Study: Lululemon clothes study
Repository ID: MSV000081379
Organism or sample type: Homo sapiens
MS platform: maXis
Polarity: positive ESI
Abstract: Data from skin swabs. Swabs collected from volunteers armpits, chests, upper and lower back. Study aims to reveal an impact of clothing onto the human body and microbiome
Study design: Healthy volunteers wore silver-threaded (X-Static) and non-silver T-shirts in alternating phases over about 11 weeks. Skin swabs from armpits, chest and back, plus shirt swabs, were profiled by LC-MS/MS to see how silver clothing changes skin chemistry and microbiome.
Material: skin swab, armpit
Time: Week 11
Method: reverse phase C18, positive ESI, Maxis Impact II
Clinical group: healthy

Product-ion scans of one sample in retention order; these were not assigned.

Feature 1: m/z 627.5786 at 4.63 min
m/z 179.1110[2]|183.1703[3]|184.8870[2]|240.1531[2]|240.2330[100]|241.2362[19]|242.2401[5]|342.2740[4]|343.2003[2]|343.2967[82]|344.0464[4]|344.3002[19]|345.2987[4]|365.2803[3].

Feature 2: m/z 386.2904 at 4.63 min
m/z 189.1710[13]|209.1900[14]|230.1795[19]|240.2024[15]|240.2364[14]|241.2437[13]|285.1712[17]|297.1523[12]|330.2108[17]|343.2970[14]|352.2097[13]|358.1509[22]|369.1180[17]|369.2366[11]|381.0702[9]|386.2923[100].

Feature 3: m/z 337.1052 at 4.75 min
m/z 83.0765[12]|123.0425[15]|123.0800[21]|176.0695[20]|184.0754[23]|194.7664[13]|218.1259[15]|218.1612[13]|221.1007[12]|225.1074[18]|229.0687[16]|241.1878[18]|251.0316[18]|261.2203[12]|268.1928[14]|275.1613[14]|289.2005[12]|299.2533[14]|319.2404[18]|323.0949[12]|335.1827[35]|337.1038[100].

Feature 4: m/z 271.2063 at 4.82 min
m/z 93.0770[41]|97.0612[27]|101.1049[38]|121.1039[47]|143.0922[34]|160.0746[45]|187.1465[25]|189.1131[34]|201.1064[41]|207.0292[41]|211.1441[44]|212.8694[27]|213.7536[33]|216.1859[47]|223.1187[36]|252.1211[39]|253.1947[100]|254.0061[39]|254.2124[38]|254.2425[34]|255.1595[34]|269.1261[50].

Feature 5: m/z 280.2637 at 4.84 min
m/z 79.0531[14]|95.0819[14]|123.1284[18]|129.0879[8]|153.0874[20]|155.1071[13]|164.0903[13]|165.1251[14]|193.2044[18]|195.1302[18]|238.1127[14]|248.2357[15]|250.2459[16]|251.2551[14]|255.0542[11]|260.2326[16]|261.2230[12]|263.1998[12]|263.2428[22]|278.2216[19]|278.2500[25]|280.2595[100].

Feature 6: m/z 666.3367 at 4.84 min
m/z 99.0786[29]|127.0752[33]|141.0980[38]|155.0673[45]|173.1309[30]|179.1024[29]|184.0696[40]|193.1297[35]|205.0851[29]|267.1561[29]|309.1387[31]|335.2336[31]|350.2380[35]|354.1810[31]|420.7274[30]|433.2015[32]|606.2730[30]|645.3967[29]|649.3033[55]|650.3115[35]|651.4007[35]|666.3355[100].

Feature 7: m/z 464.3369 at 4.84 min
m/z 103.0403[11]|143.1087[12]|175.1479[12]|197.1383[11]|200.1499[11]|201.1683[11]|203.1106[13]|211.0803[11]|251.1226[21]|267.1203[12]|284.1455[13]|299.1217[16]|304.1576[13]|321.1570[13]|329.2335[14]|356.7417[11]|357.2910[12]|403.2541[13]|421.2668[16]|437.2628[11]|450.3139[14]|464.3338[100].

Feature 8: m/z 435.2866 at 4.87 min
m/z 95.0871[73]|148.0995[45]|149.0973[41]|177.1090[41]|179.0730[39]|183.1035[39]|213.1713[44]|219.2090[44]|229.1404[39]|235.1359[41]|236.1294[44]|249.2230[42]|253.0765[44]|319.1079[51]|329.1537[47]|335.6601[47]|377.2299[39]|399.2368[74]|415.2185[47]|417.2838[44]|433.1495[56]|433.2578[100].

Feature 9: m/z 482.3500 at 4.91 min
m/z 121.0644[31]|147.1198[26]|149.0999[25]|155.0724[36]|159.1209[25]|203.0965[35]|211.1556[28]|243.2019[31]|250.1138[28]|258.1807[25]|309.1761[32]|316.1518[29]|334.1480[25]|343.1153[27]|357.2434[28]|371.2013[26]|425.2945[36]|429.3123[27]|462.2674[31]|464.3378[35]|480.2815[25]|482.3446[100].

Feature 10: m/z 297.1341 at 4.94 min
m/z 105.0731[12]|107.0853[11]|114.0946[10]|123.0799[11]|129.0473[10]|133.0657[100]|134.0690[11]|134.0864[11]|153.1122[8]|167.0759[9]|197.0910[8]|207.1439[8]|239.0983[11]|244.0849[10]|253.0928[10]|253.1435[8]|261.1171[8]|279.1247[9]|279.1596[11]|279.2101[9]|288.1479[11]|297.1335[27].

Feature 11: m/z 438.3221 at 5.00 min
m/z 99.0827[14]|113.0632[15]|132.0783[13]|148.1192[15]|159.1236[13]|179.1080[16]|189.1296[14]|217.0828[14]|249.1167[13]|265.1519[14]|277.2196[25]|278.2202[16]|335.1757[13]|363.2638[15]|383.2536[13]|409.1526[16]|422.2612[13]|423.3570[15]|429.7625[15]|433.2250[13]|436.2339[16]|438.3222[100].

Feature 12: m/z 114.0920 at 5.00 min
m/z 96.0827[17]|114.0908[100].

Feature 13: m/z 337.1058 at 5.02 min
m/z 136.0524[32]|136.0789[17]|137.0983[27]|138.0502[21]|162.1396[17]|173.1483[20]|176.0666[18]|185.1060[17]|187.1491[23]|193.0911[17]|227.1375[19]|237.1131[20]|245.1157[22]|252.7760[27]|269.1097[19]|278.1786[20]|279.1926[18]|281.1059[20]|318.1913[20]|319.2258[19]|335.1851[20]|337.1051[100].

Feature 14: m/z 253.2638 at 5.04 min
m/z 93.0731[5]|99.1124[5]|125.1320[5]|131.9730[6]|157.1252[11]|163.0615[8]|173.9879[6]|175.1536[3]|182.1780[5]|206.1305[8]|209.1551[9]|211.0834[5]|217.1973[5]|233.1161[6]|235.1485[5]|235.1699[5]|250.7916[3]|253.2646[100].

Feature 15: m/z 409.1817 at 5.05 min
m/z 91.8743[20]|99.0410[19]|104.0287[20]|113.0568[18]|118.0416[100]|119.0417[14]|120.0345[19]|120.0586[15]|121.0407[19]|139.0289[16]|169.1053[15]|174.0510[15]|185.1142[17]|193.1354[18]|267.0555[15]|306.1685[32]|351.2156[16]|353.1852[16]|391.2992[15]|407.1992[15]|407.2473[27]|409.1812[59].

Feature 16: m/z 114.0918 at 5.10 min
m/z 101.0107[11]|110.5823[7]|114.0911[100].

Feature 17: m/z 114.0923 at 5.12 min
m/z 90.5695[10]|114.0915[100].

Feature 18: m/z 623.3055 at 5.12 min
m/z 121.0968[27]|132.0897[24]|143.1113[24]|153.0629[23]|157.1002[24]|167.1093[23]|179.0146[21]|179.1114[24]|217.0798[22]|228.1230[26]|247.0933[22]|353.1701[22]|355.1737[26]|402.1954[28]|415.2720[23]|450.2087[32]|485.3227[24]|589.1941[23]|620.3967[28]|621.3344[47]|621.3746[24]|623.3017[100].

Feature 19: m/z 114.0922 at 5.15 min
m/z 113.9607[13]|114.0692[11]|114.0929[100].

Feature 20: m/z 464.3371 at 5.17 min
m/z 85.0263[13]|105.0718[12]|107.0860[12]|121.1017[14]|131.0876[10]|135.0841[13]|145.0906[13]|165.0945[11]|173.1308[12]|177.1623[10]|178.0779[12]|238.1138[10]|240.9494[11]|278.2051[20]|317.2115[14]|319.2222[11]|404.2427[13]|429.3083[12]|444.2793[11]|462.3244[19]|462.7686[11]|464.3370[100].

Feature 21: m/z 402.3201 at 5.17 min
m/z 85.0299[23]|125.0963[13]|173.1221[15]|205.1936[13]|207.2097[16]|231.1256[22]|254.1012[14]|259.0839[11]|265.2263[11]|271.0274[14]|295.2220[13]|303.2242[16]|305.2041[10]|309.2007[13]|322.1751[15]|326.1443[11]|358.6892[15]|381.2132[14]|382.1508[12]|383.2377[11]|400.2908[11]|402.3196[100].

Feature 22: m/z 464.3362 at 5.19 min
m/z 113.0567[22]|133.1008[25]|138.1332[25]|169.1258[24]|171.1233[24]|177.0535[22]|189.1321[25]|223.1720[21]|227.1763[28]|237.1926[26]|261.1876[22]|275.1574[20]|294.2543[21]|306.1614[33]|308.3082[24]|317.1475[20]|342.1494[21]|354.2148[26]|370.7294[36]|405.2259[24]|427.3009[22]|464.3384[100].

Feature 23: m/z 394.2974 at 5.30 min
m/z 87.0434[23]|107.0490[20]|109.1027[20]|121.0952[26]|155.0651[26]|157.1153[25]|167.1403[26]|177.0590[37]|177.0866[26]|181.1071[22]|201.1432[25]|222.0818[33]|271.1719[21]|273.1003[23]|277.2363[26]|309.6984[24]|313.1741[24]|322.1110[28]|335.2305[28]|348.2549[23]|358.2220[21]|394.2969[100].

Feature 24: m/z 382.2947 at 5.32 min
m/z 85.0326[19]|135.1189[17]|149.1365[20]|177.1306[19]|184.0752[15]|195.1416[16]|196.9624[16]|207.1411[16]|225.1581[18]|238.1662[21]|257.1452[28]|268.9792[16]|289.1223[16]|318.1808[21]|323.2201[33]|325.2388[20]|328.2338[17]|347.1409[29]|365.1264[18]|375.1217[19]|380.2148[16]|382.2955[100].

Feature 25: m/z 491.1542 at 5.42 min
m/z 105.0322[10]|118.0896[7]|149.0582[23]|160.9932[37]|171.0998[8]|175.0796[8]|179.0004[8]|198.0228[8]|267.1496[7]|285.0627[15]|327.0550[8]|334.0957[100]|335.0975[16]|353.0800[9]|371.0789[13]|372.1011[7]|389.0890[17]|412.1485[8]|473.2847[9]|475.0704[9]|475.1097[16]|477.3616[7].

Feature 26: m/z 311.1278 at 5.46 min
m/z 93.0692[16]|99.0845[15]|107.0859[24]|136.1137[15]|137.0959[20]|142.9408[17]|149.0594[18]|152.1181[16]|158.0926[15]|190.1386[15]|194.1551[21]|199.1511[16]|207.1408[16]|268.2302[20]|268.2639[100]|275.2003[32]|291.1947[16]|294.2133[16]|294.2851[15]|296.2116[16]|309.1690[16]|311.1307[32].

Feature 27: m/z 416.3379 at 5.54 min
m/z 83.0837[7]|85.0291[9]|119.0852[6]|167.1454[8]|169.0353[7]|169.0975[6]|175.1298[8]|204.1156[8]|227.1259[9]|245.1410[8]|251.1247[7]|255.1626[6]|275.0586[7]|278.1720[7]|279.1527[9]|281.1349[11]|312.2478[7]|339.2502[12]|361.2511[6]|370.3387[8]|408.2407[7]|416.3369[100].

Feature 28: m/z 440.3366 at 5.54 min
m/z 85.0299[21]|97.0985[23]|122.0965[19]|173.1379[28]|183.1361[19]|197.0993[19]|203.1790[19]|205.1310[26]|210.0892[21]|226.1092[20]|241.0824[19]|260.1782[19]|261.0945[19]|272.2189[19]|295.2153[22]|297.1483[22]|317.2151[24]|340.3141[21]|361.2435[20]|438.2466[20]|438.3190[78]|440.3429[100].

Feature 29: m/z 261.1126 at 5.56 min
m/z 147.0741[20]|178.0249[20]|227.1604[23]|261.1097[100].

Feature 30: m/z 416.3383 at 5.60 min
m/z 103.0361[8]|105.0348[9]|131.0682[11]|133.0662[10]|144.0989[11]|154.9729[8]|189.1099[14]|227.1340[9]|237.2199[9]|252.1995[8]|259.1443[13]|267.1948[10]|305.1652[9]|335.2696[9]|337.3074[9]|340.2324[8]|341.1550[10]|356.2035[10]|389.2367[12]|399.2433[23]|400.2384[12]|416.3362[100].

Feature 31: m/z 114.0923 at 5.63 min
m/z 113.0608[13]|114.0918[100].

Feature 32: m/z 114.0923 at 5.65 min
m/z 97.0609[11]|114.0910[100].

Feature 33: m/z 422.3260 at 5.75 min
m/z 79.0549[13]|85.0299[15]|93.0712[14]|95.0858[20]|111.1164[16]|133.1078[16]|152.0863[14]|181.0320[14]|217.1949[14]|235.2004[14]|240.1587[16]|262.2155[14]|265.2491[17]|282.1920[13]|303.1577[27]|320.2862[19]|321.2943[16]|345.1362[13]|363.2485[16]|379.2250[17]|407.2674[14]|422.3274[100].

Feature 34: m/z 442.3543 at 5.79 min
m/z 93.0673[26]|95.0955[32]|114.0924[33]|162.0254[27]|230.1395[23]|233.0733[19]|237.1620[18]|253.1654[18]|263.2418[18]|268.2608[34]|303.2241[19]|322.3322[23]|339.3079[16]|339.7115[21]|359.9650[16]|403.0063[18]|408.1639[16]|411.0174[16]|426.1392[22]|426.3517[21]|440.2705[16]|442.3520[100].

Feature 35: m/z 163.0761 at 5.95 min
m/z 105.0329[16]|106.0375[16]|163.0731[100].

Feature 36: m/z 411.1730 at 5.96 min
m/z 97.1043[27]|109.0630[31]|145.0977[44]|163.1452[33]|187.0427[23]|212.0999[24]|223.1396[45]|225.1530[24]|233.2161[21]|243.1676[28]|261.1677[24]|279.1956[33]|287.1782[24]|313.2054[41]|329.2262[25]|331.2147[40]|349.2297[23]|350.2306[23]|351.2488[26]|391.2909[26]|396.3297[34]|411.1770[100].

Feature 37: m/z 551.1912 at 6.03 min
m/z 89.0635[19]|106.0356[19]|107.0861[21]|149.0369[19]|149.0597[100]|156.0936[28]|193.0602[21]|193.0826[34]|195.1362[20]|201.1264[20]|259.2125[19]|261.1688[19]|275.2108[30]|283.1969[31]|289.2208[20]|320.2197[22]|341.1096[19]|341.2751[22]|513.4283[27]|548.3142[23]|548.3629[25]|549.3453[19].

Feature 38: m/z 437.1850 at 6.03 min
m/z 138.0960[22]|165.0538[24]|226.1574[22]|231.2107[23]|243.1602[65]|261.1769[21]|269.1702[24]|279.1810[22]|287.1934[35]|305.2115[31]|332.2184[23]|337.2720[28]|341.2685[74]|342.2709[37]|357.2407[31]|358.2523[33]|368.6663[21]|375.2448[52]|420.2400[21]|421.2260[53]|422.1920[22]|437.1886[100].

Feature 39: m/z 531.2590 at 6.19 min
m/z 98.0642[7]|123.0443[6]|127.1133[6]|133.0871[5]|165.0916[5]|166.0911[6]|173.1270[7]|209.0970[5]|214.1668[6]|262.1247[8]|265.1642[6]|315.1712[5]|326.1869[5]|343.2476[10]|344.1670[6]|411.3043[7]|427.2963[11]|451.3619[21]|452.3692[6]|511.3170[6]|529.3320[6]|531.2578[100].

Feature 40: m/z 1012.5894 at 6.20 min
m/z 385.2921[3]|407.3339[7]|408.3441[4]|424.3614[5]|425.3699[6]|429.3180[100]|430.3206[30]|431.3216[6]|473.3443[14]|474.3448[4]|475.3466[4]|504.3192[8]|506.3186[3]|509.2767[13]|510.2770[6]|525.2394[4]|531.2577[4]|548.3824[2]|553.3087[3]|575.2859[2]|932.6235[4]|934.9081[2].

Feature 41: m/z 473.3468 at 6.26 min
m/z 99.0471[9]|171.1155[11]|175.0959[9]|182.1059[11]|191.1097[8]|193.1607[12]|195.1447[9]|199.1488[8]|252.0583[8]|261.1207[8]|277.1007[8]|292.2363[9]|327.1996[8]|335.1847[8]|351.1863[8]|371.2444[9]|440.3594[8]|453.3249[8]|456.4084[11]|470.3825[16]|471.3082[13]|473.3468[100].

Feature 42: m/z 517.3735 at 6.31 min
m/z 81.0717[16]|123.1147[14]|127.1422[15]|133.0866[12]|147.0806[19]|148.1088[14]|172.1297[11]|209.1080[16]|245.1330[16]|247.1987[21]|267.0771[14]|326.9994[11]|341.2205[15]|349.7413[15]|389.2556[17]|450.8830[18]|451.2304[12]|480.0745[13]|495.2596[13]|497.3474[13]|499.3008[13]|517.3665[100].

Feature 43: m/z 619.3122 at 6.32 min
m/z 110.0741[2]|117.0920[3]|124.0805[2]|177.1133[4]|195.0649[2]|208.1424[2]|239.0863[4]|265.1063[6]|283.1080[3]|309.1359[3]|383.1987[2]|411.3083[3]|429.3185[2]|499.3606[23]|500.3614[4]|539.3535[4]|539.4149[11]|540.4262[4]|541.3873[3]|616.3920[3]|617.3701[5]|619.3105[100].

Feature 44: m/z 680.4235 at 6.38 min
m/z 87.0450[23]|91.0665[26]|133.0849[64]|170.2019[29]|177.1109[71]|213.2263[39]|214.1579[24]|247.2053[30]|327.2016[30]|371.2387[24]|421.2332[27]|542.8093[24]|583.4417[60]|584.4446[63]|585.4490[24]|600.4100[43]|600.4686[100]|600.5389[25]|601.4659[60]|605.4091[31]|626.9166[25]|672.3690[28].

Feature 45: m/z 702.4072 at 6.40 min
m/z 99.1161[2]|133.0873[2]|135.1163[2]|149.0948[2]|177.1089[2]|233.0764[2]|275.1538[2]|287.1455[2]|310.1358[2]|312.2472[2]|340.2582[2]|347.1215[2]|504.5846[2]|509.2926[3]|555.2827[2]|587.4073[4]|605.3355[2]|605.4236[100]|606.4269[39]|607.4276[8]|608.4293[4]|623.4059[2].

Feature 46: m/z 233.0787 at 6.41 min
m/z 233.0758[100].

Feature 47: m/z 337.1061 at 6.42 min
m/z 97.0632[6]|101.0609[9]|107.0819[19]|123.0777[14]|165.0869[10]|165.1100[9]|171.1235[17]|243.2270[13]|245.0629[12]|247.2375[12]|289.2138[12]|319.2509[14]|319.2901[13]|320.1304[9]|335.1829[10]|337.1048[100].

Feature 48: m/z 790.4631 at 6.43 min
m/z 131.0686[4]|132.0577[5]|201.1319[5]|245.1331[4]|269.0870[5]|277.1013[4]|281.1428[4]|378.1944[5]|379.2059[5]|409.1870[5]|449.1827[4]|449.3684[4]|621.4012[4]|693.4763[100]|693.6003[4]|694.4101[5]|694.4799[51]|695.4833[16]|696.5125[5]|748.8417[4]|773.4334[4]|774.4541[5].

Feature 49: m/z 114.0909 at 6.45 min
m/z 86.6314[12]|103.6032[14]|114.0927[100].

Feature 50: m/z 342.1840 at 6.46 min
m/z 104.0373[12]|105.0350[11]|131.0889[10]|138.1237[9]|149.0998[12]|163.0765[23]|238.1781[10]|239.1688[13]|240.2346[32]|246.1485[12]|246.1860[21]|264.0630[10]|266.1837[12]|270.1885[10]|274.1760[10]|277.0899[10]|294.3259[14]|295.8072[9]|296.2978[12]|297.2960[10]|312.1577[10]|342.1834[100].

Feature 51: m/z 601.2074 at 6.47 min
m/z 81.0558[7]|115.0750[7]|123.0466[8]|133.0824[8]|163.1096[9]|166.0861[9]|184.1209[8]|221.2334[8]|233.0798[16]|235.1299[8]|249.0471[8]|257.2470[9]|273.1492[8]|343.1815[8]|381.0982[29]|383.2568[8]|393.2906[7]|419.2295[8]|517.3725[13]|523.2816[8]|599.3433[11]|601.2067[100].

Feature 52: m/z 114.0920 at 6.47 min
m/z 83.0618[26]|90.8824[5]|114.0922[100].

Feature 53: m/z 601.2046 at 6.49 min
m/z 89.0614[10]|95.0857[13]|99.1123[11]|123.1151[10]|125.1007[10]|133.0870[11]|173.0774[12]|177.0905[11]|180.9862[10]|193.1628[12]|218.1636[11]|231.0588[11]|233.0519[11]|233.0774[21]|240.2016[10]|360.1046[12]|376.2984[11]|381.0933[21]|479.1631[24]|518.3741[18]|598.4575[11]|601.2018[100].

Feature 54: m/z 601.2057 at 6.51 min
m/z 117.0835[7]|135.1189[6]|137.1287[6]|165.0921[6]|173.1222[6]|189.1241[10]|233.0772[10]|292.1609[8]|297.2549[6]|321.2395[7]|342.3046[6]|372.2345[6]|381.0946[12]|382.0966[9]|479.1632[14]|512.2328[6]|518.3711[6]|583.2781[6]|584.4233[6]|591.7640[6]|591.8948[6]|601.2046[100].

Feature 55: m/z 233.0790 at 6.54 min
m/z 101.0507[19]|161.1470[12]|215.1963[24]|216.1856[14]|217.1060[19]|233.0802[100].

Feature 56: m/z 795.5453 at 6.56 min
m/z 161.1349[6]|189.1272[7]|205.1228[6]|227.1710[6]|251.1329[7]|299.1606[7]|329.1984[7]|335.2566[7]|375.2343[6]|397.2592[6]|444.2379[6]|453.1597[6]|453.2487[7]|464.2962[6]|613.2530[9]|759.4362[7]|791.6095[8]|792.4659[7]|792.5988[9]|793.4905[7]|793.5939[7]|795.5472[100].

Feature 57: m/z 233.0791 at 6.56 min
m/z 111.1194[21]|149.1343[14]|173.0806[18]|187.9296[26]|233.0808[100].

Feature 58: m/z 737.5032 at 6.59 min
m/z 86.0969[10]|152.0525[15]|171.1188[11]|185.1284[10]|211.0974[13]|215.1279[11]|253.1919[9]|261.2017[12]|273.1868[11]|287.1322[12]|313.2809[10]|331.0189[10]|383.1831[11]|411.2454[14]|421.2974[14]|552.4035[12]|557.3667[10]|719.4967[10]|734.5603[13]|735.4311[10]|735.4763[11]|737.5031[100].

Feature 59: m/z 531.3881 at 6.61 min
m/z 115.0753[5]|118.0942[4]|133.0839[6]|161.0968[6]|181.1984[5]|199.1374[4]|221.1451[6]|233.0737[4]|240.1343[5]|245.1433[6]|264.2449[6]|271.2541[5]|289.1598[5]|305.2393[5]|328.2015[5]|330.2033[5]|334.1996[5]|349.0434[5]|463.2406[5]|518.2090[5]|529.3558[7]|531.3865[100].

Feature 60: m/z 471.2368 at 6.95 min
m/z 86.1041[11]|133.0874[16]|155.0728[10]|175.1433[10]|195.1254[8]|197.1332[8]|216.8866[8]|250.1837[9]|269.1363[9]|269.1624[9]|297.1523[9]|311.2041[8]|347.3195[9]|371.2367[8]|391.2889[10]|391.3458[67]|391.4299[8]|392.3436[11]|427.3103[8]|436.3982[8]|437.3394[8]|471.2368[100].
